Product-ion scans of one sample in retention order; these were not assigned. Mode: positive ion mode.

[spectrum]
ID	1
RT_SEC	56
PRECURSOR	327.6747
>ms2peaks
86.061 0.114
126.040 0.140
128.163 0.112
183.097 0.112
188.129 0.198
214.064 0.144
224.839 0.158
225.111 1.000
226.112 0.232
227.119 0.132
230.959 0.112
233.111 0.124
267.100 0.138
267.272 0.174

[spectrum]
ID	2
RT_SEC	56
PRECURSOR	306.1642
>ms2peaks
102.052 0.247
130.062 0.280
132.100 0.226
142.012 0.284
147.078 0.247
175.072 0.729
185.125 0.226
195.068 0.230
201.119 0.214
225.110 0.782
265.178 0.313
267.087 0.235
290.187 0.230
306.166 1.000

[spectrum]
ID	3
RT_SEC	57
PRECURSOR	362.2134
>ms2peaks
89.056 0.122
157.081 0.302
170.077 0.116
197.125 0.124
203.102 0.147
215.137 0.120
228.119 1.000
235.094 0.124
235.127 0.147
258.137 0.130
289.090 0.151
298.048 0.120
303.103 0.135
303.141 0.141

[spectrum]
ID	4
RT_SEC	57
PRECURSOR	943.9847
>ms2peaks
228.116 0.312
322.055 0.360
387.963 0.352
483.021 0.456
569.151 0.312
587.558 0.352
591.080 0.352
596.060 0.448
679.125 0.360
710.160 0.528
718.149 0.344
718.607 0.344
735.209 0.328
943.987 1.000

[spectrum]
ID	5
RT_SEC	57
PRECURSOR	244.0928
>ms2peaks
113.026 0.332
125.064 0.256
132.102 0.246
155.034 0.237
157.075 0.284
159.001 0.280
163.009 0.242
169.898 0.332
183.097 0.232
222.016 0.246
225.114 0.246
225.153 0.270
227.173 0.237
244.095 1.000

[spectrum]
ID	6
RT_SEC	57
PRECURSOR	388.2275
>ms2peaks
149.019 0.059
224.112 0.068
227.104 0.102
228.120 1.000
229.122 0.167
259.069 0.063
263.085 0.075
291.100 0.061
328.149 0.077
341.234 0.071
349.009 0.062
351.217 0.063
354.238 0.076
370.252 0.061

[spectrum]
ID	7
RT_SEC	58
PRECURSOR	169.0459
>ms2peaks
105.035 0.191
112.015 0.212
120.036 0.174
124.995 0.167
125.019 0.171
126.043 0.195
128.982 0.188
143.005 0.280
146.036 0.222
148.030 0.225
149.973 0.174
151.947 0.174
159.049 0.212
169.045 1.000

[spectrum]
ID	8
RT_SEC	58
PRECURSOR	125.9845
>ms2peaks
82.010 0.624
84.959 0.656
88.032 0.333
95.014 0.365
97.074 0.581
97.990 0.484
101.031 0.548
102.024 0.591
102.971 0.452
106.025 0.720
108.988 0.667
110.031 0.602
110.977 1.000
124.029 0.570

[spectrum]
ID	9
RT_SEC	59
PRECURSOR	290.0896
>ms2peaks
84.083 0.231
139.013 0.198
142.019 0.370
199.106 0.213
214.072 0.346
215.081 0.189
225.106 0.506
244.083 0.663
246.078 0.219
255.047 0.225
261.059 0.269
262.092 0.420
266.164 0.189
290.091 1.000

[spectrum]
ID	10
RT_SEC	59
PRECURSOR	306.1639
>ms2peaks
102.052 0.288
142.019 0.279
147.075 0.689
153.065 0.292
175.071 1.000
201.125 0.306
204.079 0.352
219.130 0.525
225.113 0.936
228.120 0.466
260.037 0.288
262.054 0.297
262.096 0.333
278.070 0.434

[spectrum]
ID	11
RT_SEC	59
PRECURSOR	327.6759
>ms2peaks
129.034 0.219
167.077 0.212
214.070 0.323
216.063 0.225
225.113 1.000
227.105 0.199
232.083 0.196
244.076 0.340
262.099 0.343
286.281 0.356
316.204 0.252
317.156 0.199
318.105 0.242
327.676 0.245

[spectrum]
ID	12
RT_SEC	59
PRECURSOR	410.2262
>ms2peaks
102.058 0.181
124.075 0.181
183.100 0.174
188.069 0.201
205.101 0.177
206.141 1.000
207.106 0.194
208.148 0.194
225.114 0.201
228.119 0.392
231.122 0.184
264.984 0.205
318.007 0.205
341.226 0.281

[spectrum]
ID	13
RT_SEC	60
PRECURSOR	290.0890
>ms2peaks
134.947 0.179
171.103 0.151
176.066 0.165
204.090 0.144
214.069 0.175
225.111 0.268
227.053 0.146
228.118 0.153
244.088 0.302
251.103 0.220
262.057 0.146
262.096 0.328
272.090 0.208
290.093 1.000

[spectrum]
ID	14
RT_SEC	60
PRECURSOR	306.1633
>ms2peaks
147.076 1.000
172.962 0.339
173.126 0.543
175.073 0.532
178.059 0.365
201.115 0.355
204.978 0.344
219.135 0.479
225.111 0.860
228.126 0.436
253.845 0.360
256.105 0.360
288.160 0.597
306.167 0.564

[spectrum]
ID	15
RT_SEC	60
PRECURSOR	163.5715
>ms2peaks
114.044 0.161
120.975 0.174
123.045 0.161
132.048 0.182
133.048 0.153
141.056 0.209
143.056 0.196
146.990 0.156
147.034 0.153
149.187 0.193
152.063 1.000
153.038 0.156
153.070 0.182
161.071 0.619

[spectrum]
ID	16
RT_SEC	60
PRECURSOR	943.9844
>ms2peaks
228.117 0.197
244.083 0.219
259.043 0.140
283.986 0.197
369.043 0.215
377.073 0.201
435.474 0.154
498.492 0.165
534.007 0.161
559.964 0.201
608.628 0.158
616.900 0.140
736.576 0.161
943.987 1.000

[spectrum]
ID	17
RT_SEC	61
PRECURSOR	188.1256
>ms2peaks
93.071 0.457
118.059 0.364
123.115 0.464
125.987 0.371
130.051 0.393
131.000 0.450
143.074 0.400
145.949 0.421
146.060 1.000
146.988 0.393
147.062 0.443
156.034 0.414
169.081 0.400
170.118 0.414

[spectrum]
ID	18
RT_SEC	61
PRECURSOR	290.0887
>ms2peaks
142.020 0.236
143.110 0.212
159.066 0.391
160.027 0.249
175.073 0.191
178.067 0.200
185.055 0.212
214.070 0.388
225.111 0.427
232.083 0.197
255.109 0.221
262.099 0.361
280.059 0.194
290.090 1.000

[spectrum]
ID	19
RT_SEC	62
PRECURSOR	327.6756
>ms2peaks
169.053 0.101
186.079 0.093
188.129 0.192
211.043 0.118
214.073 0.121
216.108 0.099
225.111 1.000
226.120 0.098
227.103 0.110
234.118 0.103
253.142 0.111
263.198 0.094
285.278 0.179
327.672 0.470

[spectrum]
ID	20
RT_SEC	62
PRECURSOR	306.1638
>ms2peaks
102.055 0.267
175.073 1.000
176.074 0.250
211.078 0.271
219.132 0.358
222.028 0.263
225.112 0.724
226.106 0.280
228.116 0.414
241.011 0.259
264.718 0.310
288.154 0.582
290.097 0.375
303.044 0.254

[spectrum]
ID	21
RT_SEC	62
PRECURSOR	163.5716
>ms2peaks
106.027 0.111
107.083 0.106
117.059 0.103
119.981 0.135
123.048 0.115
128.040 0.099
129.052 0.099
141.062 0.111
141.110 0.106
143.029 0.108
152.064 1.000
153.084 0.118
154.064 0.115
161.070 0.365

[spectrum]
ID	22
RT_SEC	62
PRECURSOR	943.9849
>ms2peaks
210.033 0.632
228.115 0.592
229.133 0.737
231.816 0.697
433.263 0.605
509.016 0.632
536.032 1.000
536.101 0.856
553.535 0.750
620.147 0.605
645.893 0.658
705.052 0.671
746.211 0.632
766.225 0.592

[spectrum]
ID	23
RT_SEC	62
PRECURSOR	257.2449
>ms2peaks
89.058 0.449
103.073 0.429
111.084 0.455
111.120 0.359
159.072 0.404
164.042 0.308
177.128 0.327
188.018 0.391
188.127 0.346
199.072 0.391
212.100 0.321
233.057 0.340
246.111 0.353
257.245 1.000

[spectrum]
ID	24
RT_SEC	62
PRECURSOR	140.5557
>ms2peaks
82.029 0.657
85.029 0.829
85.075 0.700
97.067 0.829
100.038 0.857
100.993 0.800
109.034 0.886
114.023 0.843
118.045 0.743
121.039 0.729
123.082 0.814
124.022 1.000
131.084 0.843
139.039 0.671

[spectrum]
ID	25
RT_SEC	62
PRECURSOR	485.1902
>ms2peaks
148.044 0.364
172.052 0.388
214.069 0.764
228.124 0.667
244.084 1.000
245.099 0.491
262.094 0.867
279.134 0.382
281.135 0.497
298.073 0.394
304.119 0.473
397.169 0.370
441.095 0.418
449.207 0.570

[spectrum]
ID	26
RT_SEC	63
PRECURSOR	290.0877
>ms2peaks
132.029 0.362
142.019 0.630
144.064 0.284
159.074 0.214
164.912 0.234
184.065 0.222
213.162 0.249
214.076 0.210
215.077 0.241
225.106 0.810
244.081 0.630
244.120 0.218
262.093 1.000
290.090 0.514

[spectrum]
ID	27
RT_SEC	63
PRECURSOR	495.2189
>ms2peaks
169.022 0.266
170.014 0.261
171.054 0.270
214.073 0.307
228.122 1.000
244.087 0.398
262.092 0.411
267.152 0.315
290.092 0.398
348.035 0.270
374.148 0.444
399.136 0.291
434.247 0.286
449.213 0.930

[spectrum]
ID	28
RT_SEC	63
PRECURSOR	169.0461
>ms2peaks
84.041 0.463
95.084 0.463
109.023 0.496
121.041 0.496
124.073 1.000
128.020 0.455
137.007 0.577
141.053 0.634
146.000 0.447
146.036 0.528
149.008 0.585
149.949 0.837
151.040 0.488
154.029 0.512

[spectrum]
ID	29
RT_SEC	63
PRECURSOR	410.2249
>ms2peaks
170.117 0.355
174.960 0.230
188.070 0.306
205.094 0.311
206.139 1.000
207.110 0.266
207.140 0.327
209.148 0.218
225.117 0.214
226.112 0.230
228.116 0.528
245.159 0.238
319.969 0.238
327.673 0.230

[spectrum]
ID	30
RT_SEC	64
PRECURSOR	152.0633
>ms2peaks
99.080 0.095
109.063 0.090
110.005 0.138
114.051 0.095
119.041 0.126
121.030 0.092
132.048 0.123
133.030 0.092
135.109 0.096
141.056 0.155
143.060 0.117
143.167 0.104
150.060 0.131
152.063 1.000

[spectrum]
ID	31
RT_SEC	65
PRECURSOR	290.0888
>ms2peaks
142.017 0.360
157.081 0.290
160.029 0.465
199.080 0.280
205.041 0.425
206.137 0.265
214.076 0.725
225.111 1.000
232.082 0.285
245.066 0.275
262.098 0.700
263.098 0.315
272.142 0.345
280.091 0.325

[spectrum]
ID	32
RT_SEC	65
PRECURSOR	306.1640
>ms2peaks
84.045 0.208
132.101 0.231
147.078 0.428
157.062 0.252
175.069 0.534
187.990 0.194
188.129 0.238
193.080 0.201
219.141 0.228
225.111 1.000
243.138 0.238
259.091 0.208
290.084 0.197
306.166 0.612

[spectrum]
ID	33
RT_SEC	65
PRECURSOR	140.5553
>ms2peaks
82.025 0.803
100.014 0.955
100.035 0.712
114.021 1.000
118.043 0.788
122.105 0.727
126.038 0.924
131.976 0.833
132.049 0.970
132.963 0.303
138.955 0.621

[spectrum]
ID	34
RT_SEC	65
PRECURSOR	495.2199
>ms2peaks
151.091 0.202
205.098 0.223
228.120 0.284
244.084 0.678
260.108 0.202
282.068 0.209
290.091 0.665
291.154 0.267
308.101 0.253
316.101 0.219
344.162 0.223
374.141 0.599
449.211 1.000
495.225 0.325

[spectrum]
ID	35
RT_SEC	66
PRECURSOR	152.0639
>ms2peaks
93.030 0.324
113.022 0.319
121.021 0.308
127.007 0.390
128.982 0.335
129.026 0.319
137.049 0.319
141.056 0.703
142.059 0.324
143.062 0.577
147.029 0.291
149.048 0.352
150.064 0.363
152.064 1.000

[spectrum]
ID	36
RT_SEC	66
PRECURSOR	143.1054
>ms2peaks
83.049 0.219
84.961 0.688
97.025 0.237
97.102 0.451
107.087 0.270
111.971 0.246
115.961 0.228
118.030 0.274
123.020 0.237
125.096 0.246
125.989 0.405
133.037 0.274
141.055 0.298
143.104 1.000

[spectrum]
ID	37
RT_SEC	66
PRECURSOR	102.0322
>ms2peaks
79.015 1.000
80.991 0.226
84.960 0.190
88.024 0.851
91.025 0.335
91.062 0.054
97.027 0.615
100.026 0.299

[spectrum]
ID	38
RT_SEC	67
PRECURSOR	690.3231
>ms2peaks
244.088 0.813
262.093 0.439
290.089 0.413
298.075 0.755
300.071 0.419
374.146 0.529
375.158 0.394
433.242 0.406
449.217 0.645
485.196 0.581
485.270 0.368
486.196 1.000
487.184 0.381
509.182 0.458

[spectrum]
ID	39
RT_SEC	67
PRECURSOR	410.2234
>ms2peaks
169.097 0.259
188.985 0.235
203.051 0.200
206.136 1.000
207.070 0.204
228.122 0.337
245.088 0.220
248.107 0.243
249.155 0.231
333.023 0.231
356.707 0.200
358.039 0.220
364.904 0.216
369.119 0.216

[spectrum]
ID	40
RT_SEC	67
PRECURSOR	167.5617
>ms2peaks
84.958 0.856
101.061 0.873
109.030 0.491
117.954 0.619
125.986 0.873
131.000 0.559
132.030 0.864
134.986 0.568
139.112 0.508
143.995 1.000
148.027 0.534
155.063 0.458
156.059 0.458
164.065 0.517

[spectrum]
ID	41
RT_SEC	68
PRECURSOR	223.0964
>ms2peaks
84.957 0.600
97.966 0.622
99.007 0.600
99.043 0.656
120.082 0.622
125.095 0.656
142.022 0.656
164.969 0.611
181.077 0.600
190.075 0.611
200.115 0.656
202.083 0.767
203.014 0.600
223.097 1.000

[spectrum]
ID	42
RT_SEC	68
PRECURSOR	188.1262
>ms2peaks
97.990 0.454
99.047 0.512
141.093 0.488
143.038 0.438
143.060 0.504
144.080 0.479
146.061 1.000
147.070 0.496
147.962 0.603
163.958 0.488
169.012 0.430
169.116 0.438
177.064 0.579
178.048 0.463

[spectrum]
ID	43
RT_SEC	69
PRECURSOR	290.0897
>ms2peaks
100.993 0.611
135.078 0.602
142.014 0.750
143.110 0.648
160.072 0.481
182.909 0.574
198.088 0.759
229.887 0.519
233.087 0.537
260.750 0.593
262.095 1.000
272.061 0.648
280.104 0.602
290.093 0.871

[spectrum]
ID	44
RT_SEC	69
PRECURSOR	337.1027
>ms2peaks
95.082 0.257
129.095 0.248
173.012 0.230
197.081 0.265
223.088 0.226
225.072 0.230
244.089 0.212
271.952 0.230
290.086 0.226
290.146 0.212
297.056 0.203
308.103 0.217
311.149 0.270
337.104 1.000

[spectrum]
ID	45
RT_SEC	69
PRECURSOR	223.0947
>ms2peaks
116.019 0.227
119.083 0.182
120.083 0.316
127.003 0.189
149.092 0.196
176.075 0.199
177.104 0.161
182.072 0.220
182.997 0.186
200.969 0.206
201.057 0.199
206.139 0.158
207.050 0.158
223.094 1.000

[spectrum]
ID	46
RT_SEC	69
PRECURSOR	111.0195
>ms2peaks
82.964 0.718
83.046 0.859
88.000 0.958
88.022 0.591
91.026 0.831
97.027 1.000
97.045 0.747
98.997 0.747
102.034 0.817
106.015 0.859

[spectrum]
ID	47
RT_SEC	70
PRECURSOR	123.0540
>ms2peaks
79.993 0.248
85.960 0.226
88.022 0.239
101.105 0.120
102.034 0.329
104.012 0.312
106.027 0.278
111.038 0.265
123.054 1.000

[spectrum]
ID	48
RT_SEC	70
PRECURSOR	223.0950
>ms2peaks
97.965 0.467
105.037 0.508
120.077 0.418
123.053 0.574
135.004 0.524
147.031 0.475
166.093 0.795
169.022 0.402
177.000 0.533
194.094 0.426
197.240 0.590
200.000 0.443
220.025 0.459
223.093 1.000

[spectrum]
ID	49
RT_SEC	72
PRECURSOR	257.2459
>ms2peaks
100.073 0.384
125.095 0.512
135.113 0.416
202.952 0.376
214.183 0.528
215.026 0.432
217.068 0.496
223.043 0.520
230.025 0.448
237.146 0.544
238.948 0.456
240.131 0.384
247.023 0.400
257.243 1.000

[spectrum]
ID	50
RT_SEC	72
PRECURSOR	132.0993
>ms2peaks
86.093 0.353
88.076 0.323
93.023 0.624
97.994 0.451
98.025 0.241
105.084 0.158
109.881 0.173
111.021 1.000
113.057 0.391
113.964 0.406
114.097 0.271
116.066 0.459
122.015 0.301
128.987 0.428

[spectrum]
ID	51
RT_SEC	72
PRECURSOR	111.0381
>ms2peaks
79.017 0.626
84.961 0.469
88.020 0.313
90.007 0.530
90.887 0.296
97.025 0.644
100.016 0.469
100.032 0.400
101.011 0.539
102.030 0.591
108.041 0.461
109.021 0.617
109.042 0.557
111.039 1.000

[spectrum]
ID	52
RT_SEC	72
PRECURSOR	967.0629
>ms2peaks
349.999 0.345
417.461 0.411
435.919 0.345
500.222 0.333
574.973 0.280
608.913 0.268
676.007 0.286
677.973 0.286
718.368 0.387
753.994 0.435
789.996 0.375
916.545 0.303
922.006 1.000
922.997 0.554

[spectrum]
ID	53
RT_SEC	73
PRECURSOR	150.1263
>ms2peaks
88.876 0.041
90.054 0.033
107.079 0.033
109.042 0.030
110.006 0.046
113.033 0.034
118.968 0.031
122.099 0.032
128.016 0.061
130.022 0.031
131.933 0.030
132.005 0.057
133.002 0.031
150.127 1.000

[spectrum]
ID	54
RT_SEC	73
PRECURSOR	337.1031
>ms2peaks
102.088 0.260
157.080 0.279
177.101 0.447
181.056 0.461
185.049 0.284
185.884 0.250
195.981 0.236
253.040 0.274
254.013 0.240
282.968 0.236
313.101 0.284
329.220 0.293
335.177 0.279
337.105 1.000

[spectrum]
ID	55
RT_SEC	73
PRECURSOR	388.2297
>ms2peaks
113.054 0.324
149.027 0.293
183.097 0.464
188.063 0.284
191.059 0.243
209.065 0.234
228.120 1.000
245.072 0.288
253.104 0.279
297.032 0.261
308.162 0.288
331.210 0.234
344.137 0.311
371.221 0.266

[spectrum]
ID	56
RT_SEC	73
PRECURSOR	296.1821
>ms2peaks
99.112 0.222
146.096 0.257
153.094 0.208
167.102 0.190
183.096 1.000
184.102 0.190
184.938 0.190
185.057 0.204
206.137 0.183
227.053 0.194
231.144 0.236
237.115 0.194
263.185 0.239
268.957 0.180

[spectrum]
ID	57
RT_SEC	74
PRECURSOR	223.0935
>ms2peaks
112.990 0.479
139.013 0.416
141.048 0.528
143.105 0.451
147.082 0.408
152.113 0.423
169.040 0.472
178.064 0.423
182.986 0.514
183.102 0.458
191.026 0.556
193.091 0.472
212.022 0.451
223.093 1.000

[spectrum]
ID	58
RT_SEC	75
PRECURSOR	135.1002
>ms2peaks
89.060 0.643
92.021 0.943
93.007 1.000
94.014 0.971
98.071 0.771
118.038 0.628
128.991 0.800
135.102 0.914

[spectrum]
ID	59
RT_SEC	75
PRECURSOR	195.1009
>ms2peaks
97.994 0.349
135.055 0.309
136.074 1.000
151.001 0.315
152.113 0.456
153.943 0.657
164.075 0.429
165.091 0.382
167.071 0.302
172.052 0.362
173.085 0.476
175.052 0.403
184.054 0.356
186.128 0.456

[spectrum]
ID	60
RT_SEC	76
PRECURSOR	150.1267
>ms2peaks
88.011 0.042
88.075 0.046
109.040 0.050
110.973 0.040
122.936 0.047
130.044 0.044
132.003 0.146
133.037 0.045
133.087 0.042
133.968 0.048
135.103 0.076
138.046 0.040
139.051 0.048
150.127 1.000

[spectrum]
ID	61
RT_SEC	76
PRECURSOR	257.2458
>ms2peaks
95.088 0.470
114.085 0.379
127.036 0.462
144.073 0.470
165.086 0.409
169.019 0.439
181.056 0.379
186.020 0.462
188.015 0.394
216.951 0.523
217.041 0.364
234.984 0.409
238.229 0.455
257.245 1.000

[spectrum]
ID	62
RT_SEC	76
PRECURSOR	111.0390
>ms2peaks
79.018 0.825
88.021 0.700
89.002 0.800
91.009 0.763
93.038 0.712
96.010 0.663
97.031 0.725
98.008 0.900
99.009 0.837
100.012 0.825
101.013 0.663
102.864 0.650
106.014 0.837
109.021 1.000

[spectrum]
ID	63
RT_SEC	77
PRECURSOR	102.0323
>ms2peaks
79.017 0.521
84.965 0.140
87.914 0.090
88.022 1.000
90.902 0.052
97.027 0.289
100.034 0.147

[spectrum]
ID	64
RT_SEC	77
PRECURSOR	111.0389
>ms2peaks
79.016 1.000
87.003 0.443
88.022 0.926
90.950 0.131
97.026 0.574
99.880 0.107
100.014 0.574
106.930 0.156
109.015 0.459
111.039 0.443

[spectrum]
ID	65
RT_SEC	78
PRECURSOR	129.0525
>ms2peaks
83.044 0.357
92.010 0.345
100.032 0.476
101.059 0.452
109.038 0.702
110.975 0.179
111.042 1.000
115.001 0.048
119.063 0.339
127.012 0.815
129.053 0.345

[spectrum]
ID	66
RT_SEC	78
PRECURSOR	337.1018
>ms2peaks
139.044 0.353
165.068 0.340
185.054 0.393
205.096 0.413
218.077 0.453
225.113 0.340
247.919 0.473
269.999 0.340
303.234 0.347
309.133 0.360
313.142 0.473
316.182 0.360
335.179 0.393
337.103 1.000

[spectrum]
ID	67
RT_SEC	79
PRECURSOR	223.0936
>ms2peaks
88.953 0.491
106.072 0.621
108.049 0.546
109.061 0.546
113.133 0.621
120.080 0.537
149.005 0.491
166.088 0.491
177.096 0.444
177.114 0.731
182.980 0.509
185.092 0.667
199.063 0.528
223.091 1.000

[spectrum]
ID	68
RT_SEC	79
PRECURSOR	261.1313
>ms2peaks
86.097 0.205
99.053 0.227
100.989 0.209
130.046 0.209
132.102 0.234
155.004 0.212
165.007 0.190
169.097 0.223
183.092 0.190
198.110 0.355
216.028 0.242
243.029 0.286
244.008 0.201
261.132 1.000

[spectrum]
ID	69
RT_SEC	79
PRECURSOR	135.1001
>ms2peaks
89.060 0.427
95.047 0.592
97.966 0.602
97.994 0.417
98.043 0.087
101.956 0.379
113.906 0.330
116.029 0.563
117.960 0.136
125.014 0.631
125.991 0.456
131.058 0.301
135.099 1.000

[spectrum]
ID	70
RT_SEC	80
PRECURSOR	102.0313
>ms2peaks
79.016 1.000
79.073 0.132
81.018 0.084
84.962 0.158
85.986 0.163
88.023 0.749
88.052 0.060
90.963 0.055
91.024 0.254
97.025 0.335
100.028 0.151

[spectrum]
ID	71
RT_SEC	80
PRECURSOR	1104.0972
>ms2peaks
165.086 0.149
180.066 0.114
181.084 0.225
183.098 1.000
184.100 0.125
185.111 0.127
228.113 0.152
295.969 0.133
454.079 0.217
465.297 0.135
488.042 0.119
589.050 0.135
628.920 0.125
633.905 0.154

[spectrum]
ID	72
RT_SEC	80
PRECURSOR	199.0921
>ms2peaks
99.084 0.418
134.035 0.493
139.074 0.343
152.045 0.370
152.106 0.377
156.960 0.363
157.040 0.411
159.939 0.343
177.101 0.466
183.108 0.343
185.046 0.397
186.009 0.349
190.053 0.377
199.091 1.000

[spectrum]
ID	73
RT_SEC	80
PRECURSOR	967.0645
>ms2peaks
183.097 0.204
228.120 0.204
309.168 0.196
418.014 0.309
418.938 0.200
456.938 0.235
461.185 0.265
496.472 0.261
505.550 0.230
557.987 0.296
684.728 0.209
733.677 0.235
840.045 0.248
922.000 1.000

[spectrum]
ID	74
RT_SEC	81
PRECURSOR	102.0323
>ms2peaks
76.974 0.156
78.884 0.216
79.015 0.891
82.020 0.178
82.902 0.066
84.959 0.164
88.022 1.000
88.099 0.036
92.980 0.096
96.901 0.140
97.029 0.436
100.029 0.178

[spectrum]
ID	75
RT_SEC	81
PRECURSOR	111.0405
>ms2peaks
83.051 0.667
87.002 0.602
88.026 0.828
96.010 0.570
98.973 0.645
99.013 0.753
100.015 1.000
102.034 0.548
108.845 0.312
108.992 0.140

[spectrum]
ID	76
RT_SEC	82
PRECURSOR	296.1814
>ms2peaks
86.098 0.304
92.006 0.348
141.051 0.276
166.866 0.265
183.099 1.000
226.942 0.265
235.140 0.326
239.231 0.293
247.045 0.287
251.190 0.337
254.975 0.282
255.039 0.348
257.250 0.343
278.104 0.282

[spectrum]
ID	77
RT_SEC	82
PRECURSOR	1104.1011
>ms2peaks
183.098 1.000
184.103 0.103
185.082 0.073
249.064 0.084
402.986 0.136
582.547 0.109
601.949 0.071
789.973 0.094
901.884 0.073
925.132 0.086
943.989 0.073
976.436 0.077
987.775 0.071
989.565 0.094

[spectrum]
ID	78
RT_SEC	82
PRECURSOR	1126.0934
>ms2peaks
159.097 0.152
188.072 0.674
204.136 0.158
204.973 0.155
205.096 1.000
206.103 0.266
667.959 0.155
676.830 0.144
791.910 0.155
922.007 0.367
923.004 0.386
943.977 0.149
945.650 0.144
947.414 0.152

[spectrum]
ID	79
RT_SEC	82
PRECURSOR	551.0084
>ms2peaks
156.086 0.508
169.045 0.524
206.995 0.532
217.948 0.548
321.249 0.405
349.169 0.452
349.236 0.556
391.176 0.476
437.133 0.611
442.002 0.405
478.235 0.460
526.982 0.500
527.994 0.437
537.003 1.000

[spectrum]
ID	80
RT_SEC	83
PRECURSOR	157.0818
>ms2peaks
97.062 0.169
110.071 0.251
113.959 0.224
115.963 0.220
117.956 0.184
134.032 0.196
136.035 0.278
138.088 0.180
138.993 0.216
139.079 0.184
140.036 0.204
141.087 0.204
147.031 0.216
157.083 1.000

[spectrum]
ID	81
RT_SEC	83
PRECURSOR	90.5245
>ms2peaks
79.016 1.000
79.059 0.080
88.023 0.550
89.000 0.298

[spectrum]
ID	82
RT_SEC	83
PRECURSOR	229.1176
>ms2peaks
114.087 0.265
116.947 0.274
118.084 0.363
129.969 0.279
145.933 0.312
147.113 0.279
169.040 0.270
176.963 0.265
183.111 0.302
188.001 0.312
189.048 0.260
200.028 0.279
207.021 0.321
229.119 1.000

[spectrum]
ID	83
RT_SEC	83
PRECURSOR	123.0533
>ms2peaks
79.017 0.371
88.018 0.343
91.025 0.832
96.090 0.360
100.034 0.388
101.079 0.084
102.032 0.152
104.952 0.157
106.002 0.292
111.017 0.309
123.055 1.000

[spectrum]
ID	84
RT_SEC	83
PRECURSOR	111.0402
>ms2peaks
79.017 0.833
82.010 0.427
84.079 0.677
85.932 0.458
88.020 0.750
89.028 0.656
93.067 0.490
97.029 1.000
98.960 0.552
100.016 0.833
100.038 0.510
107.943 0.312
109.017 0.604
111.044 0.594

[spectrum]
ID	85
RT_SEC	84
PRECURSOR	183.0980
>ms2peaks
97.966 0.052
127.972 0.031
130.019 0.028
132.968 0.028
138.041 0.030
141.055 0.028
141.958 0.113
152.058 0.033
154.988 0.030
159.969 0.045
161.052 0.028
161.970 0.035
180.048 0.029
183.099 1.000

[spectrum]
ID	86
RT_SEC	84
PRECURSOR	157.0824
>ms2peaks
83.922 0.144
110.010 0.172
110.975 0.196
113.959 0.076
114.049 0.220
125.032 0.240
125.057 0.264
128.024 0.224
135.048 0.248
135.155 0.200
142.026 0.228
155.063 0.272
157.082 1.000

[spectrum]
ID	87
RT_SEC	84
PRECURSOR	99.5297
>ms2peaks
82.013 0.310
88.004 0.789
88.020 1.000
96.006 0.901
97.030 0.873

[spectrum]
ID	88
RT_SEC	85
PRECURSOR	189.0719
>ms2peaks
106.033 0.175
118.063 0.281
119.070 0.249
131.015 0.152
142.005 0.180
144.076 0.281
145.079 0.155
146.059 1.000
147.055 0.140
153.060 0.152
157.012 0.155
167.074 0.189
170.065 0.183
187.121 0.166

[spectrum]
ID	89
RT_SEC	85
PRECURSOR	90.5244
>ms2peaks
79.017 0.517
79.607 0.063
81.518 0.144
87.004 0.183
87.363 0.096
88.023 1.000
90.523 0.216

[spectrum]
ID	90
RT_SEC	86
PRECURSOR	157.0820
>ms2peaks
101.001 0.108
111.027 0.068
111.078 0.125
111.105 0.070
114.873 0.106
115.942 0.084
116.977 0.071
117.106 0.077
121.059 0.092
129.052 0.080
140.008 0.117
141.086 0.098
144.966 0.089
157.083 1.000

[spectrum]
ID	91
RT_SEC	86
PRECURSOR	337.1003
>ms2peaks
164.195 1.000
166.085 0.904
167.087 0.931
189.119 0.753
193.081 0.877
220.985 0.945
223.094 0.712
233.181 0.877
256.041 0.973
276.964 0.699
281.089 0.712
294.059 0.836
297.059 0.794
299.052 0.726

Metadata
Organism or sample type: Homo sapiens
Acquired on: maXis
This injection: material: hand skin swab; method: maXis Impact, ESI positive; time: 4 months after first collection (Time2); extract: ethanol-water (1:1)
Title: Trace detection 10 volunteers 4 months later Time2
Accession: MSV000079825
